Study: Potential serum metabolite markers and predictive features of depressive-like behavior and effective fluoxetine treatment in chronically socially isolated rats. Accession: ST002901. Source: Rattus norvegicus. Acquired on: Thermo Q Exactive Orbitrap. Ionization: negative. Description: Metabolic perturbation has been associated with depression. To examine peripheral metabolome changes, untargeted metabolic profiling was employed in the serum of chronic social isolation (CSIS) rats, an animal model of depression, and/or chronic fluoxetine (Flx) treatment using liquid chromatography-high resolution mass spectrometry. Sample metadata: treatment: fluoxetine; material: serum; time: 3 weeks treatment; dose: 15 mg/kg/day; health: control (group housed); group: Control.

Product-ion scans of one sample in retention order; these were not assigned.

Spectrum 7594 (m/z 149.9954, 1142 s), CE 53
|m/z|Abund|
|---:|---:|
|55.8619|933|
|56.5286|983|
|57.9031|846|
|59.1248|844|
|70.3499|883|
|93.6344|904|
|101.4654|991|
|131.7580|999|

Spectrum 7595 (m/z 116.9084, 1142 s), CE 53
|m/z|Abund|
|---:|---:|
|56.0578|287|
|58.0254|258|
|73.0295|353|
|99.9270|999|

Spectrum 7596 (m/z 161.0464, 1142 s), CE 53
|m/z|Abund|
|---:|---:|
|59.0136|999|
|73.0296|968|
|76.8883|471|
|101.8644|624|

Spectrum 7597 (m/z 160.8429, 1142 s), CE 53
|m/z|Abund|
|---:|---:|
|55.9351|349|
|59.0137|875|
|73.0296|855|
|139.1202|450|
|149.8943|491|
|160.8434|999|

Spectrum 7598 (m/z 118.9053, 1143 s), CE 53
|m/z|Abund|
|---:|---:|
|59.5252|798|
|71.7829|793|
|90.5142|971|
|103.6212|999|

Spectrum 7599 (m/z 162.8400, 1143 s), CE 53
|m/z|Abund|
|---:|---:|
|62.1503|325|
|67.6880|344|
|69.5861|299|
|99.1090|314|
|110.5950|333|
|138.2896|356|
|145.4238|320|
|162.8403|999|

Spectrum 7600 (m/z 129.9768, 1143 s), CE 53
|m/z|Abund|
|---:|---:|
|50.0111|673|
|69.0443|949|
|73.1263|845|
|76.6353|983|
|103.1964|938|
|105.4271|812|
|117.8160|999|

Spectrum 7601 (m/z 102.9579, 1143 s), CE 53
|m/z|Abund|
|---:|---:|
|57.0344|681|
|59.0138|999|
|72.1035|258|
|73.0297|420|
|99.9883|348|

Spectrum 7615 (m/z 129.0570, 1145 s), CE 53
|m/z|Abund|
|---:|---:|
|50.0197|572|
|52.9234|897|
|58.9652|779|
|61.9052|676|
|75.0695|801|
|84.9434|999|
|108.9818|845|
|129.0565|825|

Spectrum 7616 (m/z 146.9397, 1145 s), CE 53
|m/z|Abund|
|---:|---:|
|61.9882|999|
|89.0249|85|
|90.0757|42|
|91.9740|53|
|102.9501|55|

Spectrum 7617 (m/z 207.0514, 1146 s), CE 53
|m/z|Abund|
|---:|---:|
|53.7170|757|
|77.2431|780|
|93.7903|830|
|99.5514|893|
|105.6130|804|
|161.0467|793|
|167.6540|999|

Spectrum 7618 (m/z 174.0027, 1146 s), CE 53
|m/z|Abund|
|---:|---:|
|54.0686|43|
|56.5343|33|
|61.9882|999|
|70.4009|36|
|77.6194|42|

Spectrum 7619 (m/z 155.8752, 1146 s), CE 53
|m/z|Abund|
|---:|---:|
|54.5140|106|
|57.9755|999|
|60.5065|86|
|71.4602|126|
|71.8753|95|

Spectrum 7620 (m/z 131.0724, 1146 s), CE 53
|m/z|Abund|
|---:|---:|
|85.0665|999|
|120.0034|626|

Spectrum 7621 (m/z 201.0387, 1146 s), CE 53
|m/z|Abund|
|---:|---:|
|89.0251|999|
|91.9736|212|
|96.9368|126|
|138.0279|159|

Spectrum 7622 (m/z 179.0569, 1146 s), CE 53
|m/z|Abund|
|---:|---:|
|50.6387|863|
|57.2718|801|
|57.4199|780|
|57.9755|849|
|65.9593|849|
|103.4867|910|
|110.7232|923|
|121.1186|892|
|137.7605|900|
|163.7374|999|

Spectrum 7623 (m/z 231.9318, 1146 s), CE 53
|m/z|Abund|
|---:|---:|
|50.8202|891|
|55.8874|797|
|74.1428|879|
|75.5876|823|
|88.4670|975|
|92.8963|984|
|96.8619|897|
|107.4352|835|
|109.4583|999|
|222.1073|936|

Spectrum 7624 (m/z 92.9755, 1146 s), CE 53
|m/z|Abund|
|---:|---:|
|52.7811|999|

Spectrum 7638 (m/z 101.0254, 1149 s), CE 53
|m/z|Abund|
|---:|---:|
|52.9317|406|
|59.0139|643|
|73.0296|999|
|77.8760|515|

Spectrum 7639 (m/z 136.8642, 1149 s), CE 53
|m/z|Abund|
|---:|---:|
|54.0788|155|
|93.0354|999|
|120.2474|183|
|136.8638|461|

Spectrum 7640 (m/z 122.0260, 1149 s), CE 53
|m/z|Abund|
|---:|---:|
|61.9883|680|
|66.0350|595|
|94.0306|999|
|122.0260|724|

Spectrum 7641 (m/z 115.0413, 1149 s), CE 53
|m/z|Abund|
|---:|---:|
|56.5007|930|
|56.9682|999|
|64.1528|868|
|88.4806|858|

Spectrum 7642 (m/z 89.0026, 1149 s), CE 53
|m/z|Abund|
|---:|---:|
|71.0141|999|
|72.9934|207|
|87.0092|625|

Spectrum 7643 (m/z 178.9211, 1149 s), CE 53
|m/z|Abund|
|---:|---:|
|53.0326|862|
|57.9753|999|
|79.9033|992|

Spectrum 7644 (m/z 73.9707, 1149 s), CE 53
|m/z|Abund|
|---:|---:|
|52.4636|999|

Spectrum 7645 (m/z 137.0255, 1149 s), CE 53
|m/z|Abund|
|---:|---:|
|68.8972|203|
|93.0352|999|
|125.0296|214|

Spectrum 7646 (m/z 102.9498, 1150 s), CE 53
|m/z|Abund|
|---:|---:|
|57.0344|608|
|59.0112|328|
|59.0138|999|
|73.0297|911|

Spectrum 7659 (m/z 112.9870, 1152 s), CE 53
|m/z|Abund|
|---:|---:|
|59.5315|169|
|68.9958|999|
|69.5619|170|
|73.3802|187|
|76.1721|179|
|95.3615|211|

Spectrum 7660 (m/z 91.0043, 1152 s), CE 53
|m/z|Abund|
|---:|---:|
|58.9791|965|
|77.1845|999|

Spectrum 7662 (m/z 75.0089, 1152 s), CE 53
|m/z|Abund|
|---:|---:|
|69.5398|85|
|72.0200|83|
|75.0089|999|

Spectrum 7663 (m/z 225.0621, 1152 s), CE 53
|m/z|Abund|
|---:|---:|
|54.8793|788|
|56.0367|814|
|65.2932|862|
|77.1480|858|
|79.1281|813|
|80.3054|769|
|83.1774|910|
|102.2225|891|
|133.0231|999|
|169.6663|865|

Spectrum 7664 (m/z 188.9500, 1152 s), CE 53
|m/z|Abund|
|---:|---:|
|60.1107|745|
|79.4538|795|
|81.1410|721|
|87.9260|999|
|95.3594|708|

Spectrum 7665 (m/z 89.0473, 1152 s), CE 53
|m/z|Abund|
|---:|---:|
|71.0139|999|
|87.0094|695|

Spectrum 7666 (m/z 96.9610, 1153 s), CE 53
|m/z|Abund|
|---:|---:|
|52.9938|90|
|78.9593|693|
|79.9578|446|
|96.9611|999|

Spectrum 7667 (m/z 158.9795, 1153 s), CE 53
|m/z|Abund|
|---:|---:|
|78.4583|791|
|93.1509|879|
|106.9194|999|
|132.1297|908|

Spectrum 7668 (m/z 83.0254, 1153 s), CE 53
|m/z|Abund|
|---:|---:|
|50.9092|349|
|53.0517|355|
|55.8498|348|
|62.6368|385|
|81.2862|393|
|83.0255|999|

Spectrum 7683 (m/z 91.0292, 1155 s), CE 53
|m/z|Abund|
|---:|---:|
|62.9530|281|
|79.9624|308|
|88.9837|364|
|91.0297|999|

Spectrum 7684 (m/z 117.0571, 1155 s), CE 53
|m/z|Abund|
|---:|---:|
|71.0502|525|
|73.0297|513|
|90.0108|467|
|99.9268|999|

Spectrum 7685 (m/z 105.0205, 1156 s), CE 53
|m/z|Abund|
|---:|---:|
|55.6802|918|
|59.4456|944|
|60.6075|889|
|62.6195|851|
|67.9878|977|
|74.4696|999|

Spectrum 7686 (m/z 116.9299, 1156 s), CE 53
|m/z|Abund|
|---:|---:|
|55.2419|285|
|62.1292|258|
|66.5748|277|
|89.3760|267|
|99.9268|999|
|116.9301|675|

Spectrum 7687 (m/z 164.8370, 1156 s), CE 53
|m/z|Abund|
|---:|---:|
|61.2008|739|
|65.5455|837|
|70.6096|875|
|74.8184|788|
|92.6094|999|
|96.4966|891|

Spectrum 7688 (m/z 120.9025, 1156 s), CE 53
|m/z|Abund|
|---:|---:|
|51.4083|912|
|57.7638|834|
|64.8789|860|
|65.3146|831|
|74.6002|909|
|78.2774|999|
|83.7357|880|
|85.1762|893|
|105.7471|905|

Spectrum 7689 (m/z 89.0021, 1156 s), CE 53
|m/z|Abund|
|---:|---:|
|71.0139|999|
|87.0092|690|

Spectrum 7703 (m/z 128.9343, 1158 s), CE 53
|m/z|Abund|
|---:|---:|
|59.7926|792|
|60.8247|846|
|62.2891|823|
|71.1319|759|
|84.9437|999|
|96.7885|738|
|103.6489|817|

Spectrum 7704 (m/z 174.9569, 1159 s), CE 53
|m/z|Abund|
|---:|---:|
|90.9722|518|
|118.9677|946|
|146.9625|999|
|174.9557|210|

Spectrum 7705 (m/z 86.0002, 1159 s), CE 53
|m/z|Abund|
|---:|---:|
|52.5592|344|
|55.5530|373|
|60.7362|433|
|66.1974|561|
|82.8073|389|
|86.0002|999|

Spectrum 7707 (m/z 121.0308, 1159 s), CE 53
|m/z|Abund|
|---:|---:|
|50.3207|176|
|54.5147|189|
|55.2834|160|
|90.4506|202|
|121.0303|999|

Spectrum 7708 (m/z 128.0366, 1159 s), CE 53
|m/z|Abund|
|---:|---:|
|51.4225|534|
|66.9940|575|
|73.7526|550|
|91.9743|836|
|98.4717|555|
|128.0369|999|

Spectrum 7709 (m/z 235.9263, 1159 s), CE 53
|m/z|Abund|
|---:|---:|
|73.6583|855|
|116.7843|945|
|165.3574|984|
|184.5388|999|

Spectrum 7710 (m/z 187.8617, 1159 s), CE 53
|m/z|Abund|
|---:|---:|
|55.5723|751|
|57.1451|803|
|123.2978|916|
|168.1729|999|

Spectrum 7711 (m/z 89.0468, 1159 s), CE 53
|m/z|Abund|
|---:|---:|
|71.0140|999|
|72.9933|252|
|87.0095|812|

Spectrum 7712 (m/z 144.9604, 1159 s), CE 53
|m/z|Abund|
|---:|---:|
|69.9870|883|
|72.0935|978|
|76.8865|933|
|133.1210|999|

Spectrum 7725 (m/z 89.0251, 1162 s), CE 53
|m/z|Abund|
|---:|---:|
|71.0140|37|
|87.0094|18|
|89.0252|999|

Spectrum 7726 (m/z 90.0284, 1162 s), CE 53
|m/z|Abund|
|---:|---:|
|60.2250|36|
|72.0170|44|
|90.0284|999|

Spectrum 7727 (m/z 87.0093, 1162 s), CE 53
|m/z|Abund|
|---:|---:|
|63.8232|246|
|67.1299|181|
|67.6462|203|
|74.4025|196|
|87.0093|999|

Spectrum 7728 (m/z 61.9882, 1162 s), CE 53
|m/z|Abund|
|---:|---:|
|61.9882|999|

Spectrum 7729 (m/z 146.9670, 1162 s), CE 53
|m/z|Abund|
|---:|---:|
|52.9897|49|
|61.9883|999|
|90.8780|48|
|91.9768|51|
|102.9498|55|

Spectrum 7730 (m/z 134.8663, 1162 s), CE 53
|m/z|Abund|
|---:|---:|
|57.1986|95|
|62.0092|79|
|63.5370|95|
|65.1095|95|
|75.4554|107|
|80.1460|94|
|94.3658|99|
|113.5442|90|
|125.2306|97|
|134.8666|999|

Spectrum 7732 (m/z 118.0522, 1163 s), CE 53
|m/z|Abund|
|---:|---:|
|50.4133|843|
|72.3254|928|
|75.9092|992|
|111.0678|999|

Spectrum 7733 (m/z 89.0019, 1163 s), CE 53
|m/z|Abund|
|---:|---:|
|71.0140|999|
|87.0095|744|

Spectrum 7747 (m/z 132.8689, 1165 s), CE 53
|m/z|Abund|
|---:|---:|
|51.4160|115|
|52.3930|96|
|54.5619|96|
|60.4847|105|
|65.8310|116|
|74.8565|114|
|84.1133|132|
|109.7412|122|
|115.5469|132|
|132.8692|999|

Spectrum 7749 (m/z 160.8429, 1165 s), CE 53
|m/z|Abund|
|---:|---:|
|59.0137|457|
|61.8997|282|
|73.0295|410|
|78.9053|334|
|85.0295|261|
|96.0672|368|
|160.8436|999|

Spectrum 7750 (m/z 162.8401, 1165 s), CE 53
|m/z|Abund|
|---:|---:|
|53.9603|329|
|85.1008|364|
|102.8729|414|
|162.8406|999|

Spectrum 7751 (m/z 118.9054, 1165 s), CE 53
|m/z|Abund|
|---:|---:|
|56.0200|996|
|83.9527|999|
|86.0219|875|
|98.0192|953|

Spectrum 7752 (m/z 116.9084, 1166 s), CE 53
|m/z|Abund|
|---:|---:|
|73.0297|542|
|79.0686|327|
|99.9267|999|

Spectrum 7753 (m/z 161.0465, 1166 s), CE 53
|m/z|Abund|
|---:|---:|
|53.8927|401|
|73.0294|999|
|75.9907|514|
|121.0067|529|
|147.8973|434|

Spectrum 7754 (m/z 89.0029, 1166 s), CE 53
|m/z|Abund|
|---:|---:|
|71.0138|999|
|87.0093|699|

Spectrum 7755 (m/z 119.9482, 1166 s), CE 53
|m/z|Abund|
|---:|---:|
|55.6396|143|
|61.9883|999|

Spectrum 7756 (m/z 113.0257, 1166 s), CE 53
|m/z|Abund|
|---:|---:|
|68.9958|999|
|71.9788|142|
|72.9630|140|
|88.2230|151|
|104.2178|138|

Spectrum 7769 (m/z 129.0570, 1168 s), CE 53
|m/z|Abund|
|---:|---:|
|55.0389|889|
|76.9666|936|
|84.9433|999|
|94.0716|861|

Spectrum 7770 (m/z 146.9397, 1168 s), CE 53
|m/z|Abund|
|---:|---:|
|61.9882|999|
|87.9261|41|
|89.0251|51|
|102.9500|45|

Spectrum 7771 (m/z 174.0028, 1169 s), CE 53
|m/z|Abund|
|---:|---:|
|55.2951|55|
|61.9883|999|
|65.7201|60|
|74.2574|53|
|82.2732|67|
|109.2090|69|
|157.5193|60|

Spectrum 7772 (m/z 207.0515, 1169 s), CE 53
|m/z|Abund|
|---:|---:|
|58.7472|652|
|64.2402|752|
|89.1234|674|
|149.5882|926|
|154.0741|862|
|182.3496|999|

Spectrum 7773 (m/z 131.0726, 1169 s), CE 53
|m/z|Abund|
|---:|---:|
|57.0509|421|
|82.0175|451|
|85.0665|472|
|131.0731|999|

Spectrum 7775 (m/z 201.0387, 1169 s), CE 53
|m/z|Abund|
|---:|---:|
|50.1171|150|
|53.4784|170|
|65.6151|151|
|89.0250|999|
|100.9870|193|
|164.2290|204|

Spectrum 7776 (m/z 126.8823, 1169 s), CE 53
|m/z|Abund|
|---:|---:|
|65.0906|442|
|82.9465|999|
|100.9625|551|
|111.0120|496|
|125.0521|489|

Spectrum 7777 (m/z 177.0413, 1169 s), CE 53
|m/z|Abund|
|---:|---:|
|51.4142|778|
|58.6948|844|
|79.1130|973|
|79.3503|895|
|117.4111|999|
|123.0346|978|

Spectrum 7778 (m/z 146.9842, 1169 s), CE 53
|m/z|Abund|
|---:|---:|
|61.9883|999|
|66.5387|36|
|82.9102|43|
|87.9259|48|
|100.5822|40|
|101.2843|39|

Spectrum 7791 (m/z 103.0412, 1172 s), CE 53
|m/z|Abund|
|---:|---:|
|57.0343|676|
|59.0137|999|
|67.0111|249|
|73.0296|419|
|103.0413|821|

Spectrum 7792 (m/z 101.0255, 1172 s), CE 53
|m/z|Abund|
|---:|---:|
|53.6951|480|
|56.1244|417|
|66.3521|529|
|71.1970|572|
|73.0294|999|
|73.8114|541|

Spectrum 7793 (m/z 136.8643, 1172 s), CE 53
|m/z|Abund|
|---:|---:|
|51.6061|145|
|54.1209|155|
|55.1259|146|
|93.0355|999|
|118.1786|177|
|136.8640|414|

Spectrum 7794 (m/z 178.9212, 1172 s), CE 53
|m/z|Abund|
|---:|---:|
|63.8518|762|
|68.8578|871|
|113.8246|821|
|120.9585|999|
|138.2661|926|

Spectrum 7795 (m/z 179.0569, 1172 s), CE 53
|m/z|Abund|
|---:|---:|
|56.3514|779|
|58.9482|738|
|62.7227|748|
|63.4535|721|
|71.0597|725|
|86.2078|999|
|95.7476|786|
|141.2230|759|
|155.4513|798|
|157.7617|701|

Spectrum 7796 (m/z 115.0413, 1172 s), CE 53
|m/z|Abund|
|---:|---:|
|50.0346|798|
|53.0820|646|
|77.8737|999|
|92.0305|936|
|96.9925|985|
|98.1353|995|

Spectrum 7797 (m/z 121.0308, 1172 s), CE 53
|m/z|Abund|
|---:|---:|
|51.0472|531|
|61.9883|999|
|62.0172|482|
|94.0306|879|

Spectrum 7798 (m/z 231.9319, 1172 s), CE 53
|m/z|Abund|
|---:|---:|
|78.3923|890|
|81.6076|852|
|98.7300|999|
|125.0195|836|
|127.2102|894|

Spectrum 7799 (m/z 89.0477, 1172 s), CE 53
|m/z|Abund|
|---:|---:|
|71.0139|999|
|87.0095|504|

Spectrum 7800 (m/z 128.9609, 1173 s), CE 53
|m/z|Abund|
|---:|---:|
|67.2290|389|
|68.8342|375|
|81.8022|436|
|84.9438|999|
|126.8893|430|

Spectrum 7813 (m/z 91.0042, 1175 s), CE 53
|m/z|Abund|
|---:|---:|
|63.9530|870|
|67.0783|999|
|71.0207|743|

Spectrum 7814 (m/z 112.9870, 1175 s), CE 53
|m/z|Abund|
|---:|---:|
|54.8069|94|
|68.9958|999|
|87.3561|123|

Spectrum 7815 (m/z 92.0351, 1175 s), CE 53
|m/z|Abund|
|---:|---:|
|51.8625|83|
|62.3376|103|
|81.9132|99|
|92.0353|999|

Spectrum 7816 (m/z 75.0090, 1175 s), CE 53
|m/z|Abund|
|---:|---:|
|54.4587|89|
|63.3600|99|
|75.0090|999|

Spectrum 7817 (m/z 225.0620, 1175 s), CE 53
|m/z|Abund|
|---:|---:|
|52.6326|639|
|69.9811|777|
|83.2680|789|
|97.7659|900|
|107.2700|809|
|120.3345|830|
|152.6019|928|
|201.5522|991|
|217.0999|999|

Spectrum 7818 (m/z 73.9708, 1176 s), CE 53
|m/z|Abund|
|---:|---:|
|57.7115|962|
|72.2505|999|

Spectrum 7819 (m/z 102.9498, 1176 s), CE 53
|m/z|Abund|
|---:|---:|
|57.0343|592|
|59.0136|999|
|73.0296|612|
|81.8669|245|

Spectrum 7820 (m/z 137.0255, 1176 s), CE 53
|m/z|Abund|
|---:|---:|
|62.9865|206|
|91.8866|223|
|93.0354|999|
|96.1118|206|

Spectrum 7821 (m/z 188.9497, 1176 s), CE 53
|m/z|Abund|
|---:|---:|
|51.2495|482|
|59.0271|528|
|60.4577|514|
|65.6962|541|
|144.9604|999|
|149.6346|603|
|150.5044|629|

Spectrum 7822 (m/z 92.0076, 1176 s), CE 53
|m/z|Abund|
|---:|---:|
|58.0254|784|
|59.6911|866|
|77.6326|999|
|84.2123|808|

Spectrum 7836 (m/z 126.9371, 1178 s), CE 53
|m/z|Abund|
|---:|---:|
|54.9399|303|
|65.4994|445|
|82.9466|999|
|86.4950|331|
|122.7690|369|

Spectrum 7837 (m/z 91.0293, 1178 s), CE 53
|m/z|Abund|
|---:|---:|
|70.7676|220|
|74.8608|208|
|91.0294|999|
